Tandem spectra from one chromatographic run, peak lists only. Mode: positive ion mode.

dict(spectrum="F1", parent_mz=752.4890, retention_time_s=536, data=[
    (752.4892,100),
    (749.4631,11),
    (749.7877,9),
    (750.1275,9),
    (216.9202,6),
    (720.4507,5),
    (710.4389,5),
    (750.4581,5),
    (307.2604,5),
    (226.9485,4),
    (158.9614,4),
    (720.9481,3),
    (685.4788,3),
    (686.4706,3)
])

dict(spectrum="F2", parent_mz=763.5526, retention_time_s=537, data=[
    (763.5524,100),
    (730.4819,3),
    (730.9845,2),
    (226.9510,2),
    (739.7966,1),
    (731.4845,1),
    (739.4623,1),
    (740.1281,1),
    (216.9199,1),
    (731.9879,1)
])

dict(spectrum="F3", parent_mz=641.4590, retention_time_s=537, data=[
    (641.4586,100),
    (200.9503,1),
    (639.3982,1),
    (311.2975,1),
    (639.9048,1),
    (307.2586,1),
    (283.2599,1),
    (626.8881,1),
    (638.3962,1),
    (331.1766,1),
    (638.6163,1),
    (626.6328,1),
    (346.7916,1),
    (242.8477,1)
])

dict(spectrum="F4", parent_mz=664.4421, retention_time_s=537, data=[
    (664.4415,100),
    (648.6411,5),
    (662.4148,5),
    (200.9510,5),
    (307.2619,4),
    (226.9493,3),
    (598.4080,3),
    (641.7375,3),
    (661.9100,3),
    (661.4119,3),
    (641.3985,2),
    (648.3984,2),
    (662.9260,2),
    (662.6482,2)
])

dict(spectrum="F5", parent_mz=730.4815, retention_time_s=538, data=[
    (730.4819,100),
    (710.1115,9),
    (728.4886,9),
    (710.4428,8),
    (710.7826,6),
    (320.8623,4),
    (252.8756,4),
    (727.4575,4),
    (698.4447,3),
    (307.2628,3),
    (226.9479,3),
    (200.9489,3),
    (158.9629,2),
    (727.9857,2)
])

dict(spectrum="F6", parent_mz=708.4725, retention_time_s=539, data=[
    (708.4733,100),
    (200.9525,4),
    (706.9582,2),
    (307.2655,2),
    (706.4564,2),
    (676.4365,2),
    (336.9303,1),
    (226.9525,1),
    (651.4290,1),
    (705.4412,1),
    (676.9380,1),
    (642.4236,1),
    (705.7679,1),
    (666.7591,1)
])

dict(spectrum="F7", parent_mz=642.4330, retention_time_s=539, data=[
    (642.4340,100),
    (626.3868,16),
    (626.8838,14),
    (640.4020,12),
    (626.6335,11),
    (200.9537,11),
    (640.9067,9),
    (622.4005,7),
    (639.4395,6),
    (597.3999,6),
    (284.2708,5),
    (627.1434,5),
    (497.3473,5),
    (639.9153,5)
])

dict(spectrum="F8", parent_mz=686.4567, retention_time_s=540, data=[
    (686.4576,100),
    (684.4262,3),
    (666.4183,3),
    (666.0838,3),
    (684.9442,3),
    (216.9222,2),
    (226.9544,2),
    (683.4396,2),
    (200.9555,1),
    (307.2606,1),
    (666.7523,1),
    (218.9208,1),
    (653.4133,1),
    (683.9343,1)
])

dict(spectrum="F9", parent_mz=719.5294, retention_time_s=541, data=[
    (719.5279,100),
    (686.4603,34),
    (695.4377,31),
    (686.9606,28),
    (695.7713,25),
    (696.1068,18),
    (696.4387,10),
    (310.9266,8),
    (687.4545,8),
    (717.5004,8),
    (307.2642,7),
    (625.3715,7),
    (625.7034,6),
    (200.9509,6)
])

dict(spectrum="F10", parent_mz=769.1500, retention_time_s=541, data=[
    (769.1486,100),
    (725.1191,11),
    (226.9506,10),
    (724.7869,9),
    (725.4572,8),
    (669.4001,6),
    (669.7305,5),
    (670.0726,4),
    (307.2612,3),
    (89.0599,3),
    (200.9522,3),
    (767.4946,2),
    (725.7914,2),
    (710.4409,2)
])

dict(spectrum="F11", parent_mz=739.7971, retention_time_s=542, data=[
    (739.7977,100),
    (640.0452,9),
    (640.3779,7),
    (695.4374,6),
    (696.1050,4),
    (640.7112,3),
    (200.9538,3),
    (695.7651,3),
    (708.4700,3),
    (708.9720,2),
    (696.4423,2),
    (453.3185,2),
    (307.2620,2),
    (336.9253,2)
])

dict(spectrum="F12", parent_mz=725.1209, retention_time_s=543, data=[
    (725.1215,100),
    (625.7050,10),
    (625.3694,9),
    (626.0381,6),
    (681.0917,4),
    (680.7582,3),
    (307.2621,2),
    (681.4375,2),
    (626.3660,2),
    (585.3968,2),
    (133.0856,2),
    (723.4567,2),
    (320.8603,2),
    (541.3716,1)
])

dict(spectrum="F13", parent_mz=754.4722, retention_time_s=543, data=[
    (754.4714,100),
    (752.4935,27),
    (710.4431,15),
    (710.1106,13),
    (710.7832,11),
    (751.4850,8),
    (655.0485,7),
    (751.9836,5),
    (654.7208,5),
    (307.2621,3),
    (711.1199,3),
    (585.3975,3),
    (729.4535,3),
    (226.9520,2)
])

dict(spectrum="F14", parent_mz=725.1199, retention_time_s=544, data=[
    (725.1180,100),
    (625.7017,10),
    (625.3664,6),
    (681.0956,4),
    (626.0330,4),
    (680.7642,3),
    (626.3696,3),
    (307.2628,2),
    (626.7037,2),
    (497.3477,2),
    (723.4784,2),
    (681.4258,2),
    (133.0858,2),
    (541.3644,2)
])

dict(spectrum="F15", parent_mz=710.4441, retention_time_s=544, data=[
    (710.4437,100),
    (708.4658,21),
    (611.0267,8),
    (610.6924,8),
    (707.4531,7),
    (611.3599,4),
    (707.9630,2),
    (200.9520,2),
    (666.4167,2),
    (676.4364,2),
    (666.0847,2),
    (676.9335,2),
    (307.2621,2),
    (541.3708,1)
])

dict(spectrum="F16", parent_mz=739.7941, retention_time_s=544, data=[
    (739.7951,100),
    (695.7676,18),
    (695.4311,15),
    (696.1037,10),
    (675.5157,8),
    (200.9509,4),
    (696.4349,4),
    (453.3218,4),
    (413.2650,4),
    (497.3490,3),
    (541.3710,3),
    (676.5122,3),
    (640.0471,3),
    (707.4483,2)
])

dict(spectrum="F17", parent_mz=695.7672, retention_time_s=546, data=[
    (695.7672,100),
    (596.0117,7),
    (596.3522,4),
    (596.6884,4),
    (226.9503,3),
    (664.4391,3),
    (413.2631,2),
    (453.3203,2),
    (541.3685,2),
    (216.9203,2),
    (497.3386,2),
    (693.4335,1),
    (585.4037,1),
    (664.9410,1)
])

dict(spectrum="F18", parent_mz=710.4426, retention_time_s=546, data=[
    (710.4411,100),
    (708.4644,35),
    (707.4529,14),
    (666.4166,8),
    (666.0809,5),
    (707.9485,5),
    (200.9505,5),
    (541.3715,4),
    (666.7502,4),
    (497.3420,4),
    (453.3129,3),
    (610.6849,2),
    (706.9493,2),
    (227.1970,2)
])

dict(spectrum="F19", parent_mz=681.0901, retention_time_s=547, data=[
    (681.0883,100),
    (497.3378,6),
    (541.3687,5),
    (581.3429,4),
    (226.9496,3),
    (679.4359,2),
    (216.9220,2),
    (637.0573,2),
    (453.3076,2),
    (582.0084,2),
    (585.3942,2),
    (200.9482,2),
    (581.6733,2),
    (307.2632,2)
])

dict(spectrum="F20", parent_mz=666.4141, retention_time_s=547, data=[
    (666.4141,100),
    (664.4372,43),
    (663.4244,27),
    (663.9248,10),
    (200.9487,8),
    (497.3407,4),
    (566.9984,4),
    (566.6604,4),
    (307.2594,3),
    (453.3131,3),
    (632.4102,3),
    (541.3677,3),
    (662.9213,2),
    (226.9488,2)
])

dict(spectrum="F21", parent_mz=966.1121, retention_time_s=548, data=[
    (966.1131,100),
    (816.4871,4),
    (816.9880,4),
    (900.0743,3),
    (899.5682,3),
    (307.2609,3),
    (900.5763,2),
    (226.9496,2),
    (817.4987,1),
    (964.6013,1),
    (929.0875,1),
    (308.2635,1),
    (420.8904,1),
    (90.9759,1)
])

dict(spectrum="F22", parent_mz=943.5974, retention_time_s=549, data=[
    (943.5959,100),
    (877.5553,6),
    (878.0571,6),
    (794.9767,4),
    (226.9489,3),
    (794.4736,3),
    (878.5572,3),
    (307.2597,3),
    (906.5712,1),
    (879.0604,1),
    (907.0847,1),
    (795.4783,1),
    (941.5945,1),
    (200.9474,1)
])

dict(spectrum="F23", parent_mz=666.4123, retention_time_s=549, data=[
    (666.4131,100),
    (664.4360,78),
    (663.4259,25),
    (200.9494,10),
    (497.3392,9),
    (541.3652,6),
    (226.9487,5),
    (453.3167,4),
    (622.3881,4),
    (641.7249,4),
    (663.9293,4),
    (158.9637,3),
    (642.0770,3),
    (90.9763,3)
])

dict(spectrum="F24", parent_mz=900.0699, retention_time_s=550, data=[
    (900.0687,100),
    (750.4462,6),
    (750.9449,3),
    (833.5339,2),
    (307.2580,2),
    (751.4504,2),
    (226.9492,2),
    (834.0262,1),
    (352.9019,1),
    (199.1678,1),
    (158.9622,1),
    (133.0839,1),
    (227.1991,1),
    (862.5422,1)
])

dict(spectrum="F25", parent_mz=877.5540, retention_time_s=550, data=[
    (877.5535,100),
    (728.4337,6),
    (728.9296,5),
    (307.2588,3),
    (729.4368,2),
    (811.5149,1),
    (841.0394,1),
    (336.9212,1),
    (226.9514,1),
    (200.9488,1),
    (840.5339,1),
    (841.5415,1),
    (308.2603,1),
    (158.9621,1)
])

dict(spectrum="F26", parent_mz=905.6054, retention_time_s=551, data=[
    (905.6050,100),
    (877.5552,26),
    (878.0547,12),
    (834.0292,11),
    (226.9486,10),
    (902.0670,9),
    (901.5703,8),
    (834.5294,5),
    (902.5707,4),
    (200.9473,3),
    (878.5607,3),
    (430.9051,3),
    (835.0302,3),
    (728.4303,3)
])

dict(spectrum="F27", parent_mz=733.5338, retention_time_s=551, data=[
    (733.5331,100),
    (730.4738,30),
    (730.9745,23),
    (731.4733,11),
    (731.9766,3),
    (227.1972,3),
    (226.9473,3),
    (200.9477,2),
    (307.2588,2),
    (729.9670,2),
    (158.9629,2),
    (308.2620,1),
    (715.1089,1)
])

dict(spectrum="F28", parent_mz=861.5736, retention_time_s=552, data=[
    (861.5734,100),
    (833.5266,2),
    (226.9461,1),
    (834.0244,1),
    (857.5464,1),
    (307.2585,1)
])

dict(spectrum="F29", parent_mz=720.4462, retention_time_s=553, data=[
    (720.4462,100),
    (718.7668,28),
    (227.1961,2),
    (686.4380,2),
    (307.2580,1),
    (686.9449,1),
    (310.9233,1),
    (226.9454,1),
    (174.9474,1),
    (687.4391,1)
])

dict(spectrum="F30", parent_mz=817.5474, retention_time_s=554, data=[
    (817.5459,100)
])

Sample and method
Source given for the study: Marine Sediment
Instrument: impact
Method: C18 RP-UHPLC, positive mode, Bruker maXis Impact
Extract: 50% methanol
Material: marine reef sediment
Project: SEED Sediment Samples Dec 2018
Tags: Marine Sediment, Reef, Soil
Repository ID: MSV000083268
